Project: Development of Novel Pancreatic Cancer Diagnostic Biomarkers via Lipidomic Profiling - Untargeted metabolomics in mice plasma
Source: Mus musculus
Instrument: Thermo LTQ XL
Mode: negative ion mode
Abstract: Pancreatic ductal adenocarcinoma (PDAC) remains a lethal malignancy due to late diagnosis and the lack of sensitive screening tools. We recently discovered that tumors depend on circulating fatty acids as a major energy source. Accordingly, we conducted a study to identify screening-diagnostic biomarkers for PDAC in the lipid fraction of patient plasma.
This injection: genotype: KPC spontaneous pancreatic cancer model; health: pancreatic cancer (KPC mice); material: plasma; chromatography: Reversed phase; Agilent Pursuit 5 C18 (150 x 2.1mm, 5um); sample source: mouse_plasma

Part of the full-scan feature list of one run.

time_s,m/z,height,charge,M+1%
251,479.4,1.2e5,-,-
252,465.3,1.7e6,1,31
253,271.2,3.6e5,-,-
254,377.3,1.5e5,-,-
254,433.2,8.7e5,1,24
254,298.2,7.0e5,-,-
256,493.4,1.4e5,-,-
257,349.2,1.2e5,-,-
259,447.3,2.7e6,1,29
259,312.3,2.7e6,1,20
259,268.2,1.3e6,1,18
259,380.2,7.8e4,-,-
259,403.3,7.2e4,-,-
260,554.3,1.2e5,-,-
263,526.3,1.1e5,-,-
263,249.0,8.6e4,-,-
264,327.2,3.9e5,-,-
266,191.0,3.9e5,-,-
266,659.5,2.5e5,1,38
266,669.6,2.5e5,-,-
266,745.6,1.5e5,-,-
266,569.4,1.4e5,-,-
266,735.6,1.3e5,-,-
268,303.2,2.4e5,-,-
269,349.3,9.7e5,1,19
269,113.0,3.4e5,-,-
269,351.3,3.0e5,-,-
270,363.2,3.8e6,1,23
270,313.3,2.9e5,-,-
270,327.3,2.6e5,-,-
271,347.2,4.1e5,-,-
271,299.3,2.1e5,-,-
272,415.3,7.5e5,1,20
272,461.3,9.8e5,1,27
272,326.3,7.4e5,-,-
272,282.2,3.8e5,-,-
272,405.3,1.4e5,-,-
274,568.4,1.3e6,1,30
274,480.3,5.1e5,-,-
274,508.3,9.4e4,-,-
274,389.3,2.3e5,-,-
274,558.3,1.2e5,-,-
274,374.2,1.2e5,-,-
275,173.0,1.8e5,-,-
275,205.0,1.7e5,-,-
275,250.1,5.2e4,-,-
276,169.0,1.2e5,-,-
278,383.4,5.3e4,-,-
278,353.3,5.2e4,-,-
278,285.2,5.1e4,-,-
280,369.3,9.9e4,-,-
280,378.3,9.4e4,-,-
281,326.3,2.6e6,1,21
282,461.3,3.5e6,1,27
282,299.3,2.2e5,-,-
283,363.3,3.3e5,-,-
284,113.0,3.5e5,-,-
284,377.3,4.0e5,-,-
284,459.3,2.4e5,-,-
286,475.3,2.0e7,1,30
286,340.3,1.7e7,1,22
286,296.3,8.0e6,1,18
286,431.3,4.4e5,-,-
287,255.2,2.2e5,-,-
289,404.3,1.8e5,-,-
290,857.5,5.2e5,1,60
290,539.3,2.4e5,-,-
291,833.5,2.6e5,-,-
291,115.5,2.3e5,-,-
291,146.2,2.1e5,-,-
291,465.3,2.0e5,-,-
291,77.3,1.7e5,-,-
291,93.6,1.4e5,-,-
291,883.5,5.3e5,1,52
293,191.0,3.4e5,-,-
293,341.3,2.5e5,-,-
294,355.3,2.3e5,-,-
294,859.5,2.0e5,-,-
294,327.3,1.8e5,-,-
295,369.3,2.5e5,-,-
295,383.4,2.0e5,-,-
295,173.0,1.8e5,-,-
296,169.0,1.5e5,-,-
299,377.3,3.7e6,1,22
299,379.3,1.3e6,-,-
299,427.3,8.9e5,-,-
299,375.3,6.9e5,-,-
299,411.3,5.9e5,-,-
299,391.3,1.2e7,1,25
299,431.3,5.2e5,-,-
301,489.3,2.8e6,1,26
301,354.3,1.9e6,1,21
301,310.3,8.3e5,-,-
301,897.5,4.6e5,-,-
301,146.2,1.7e5,-,-
303,873.5,2.3e5,1,55
304,417.3,4.1e5,1,26
306,899.5,2.3e5,-,-
307,849.5,2.4e5,1,57
307,77.3,1.4e5,-,-
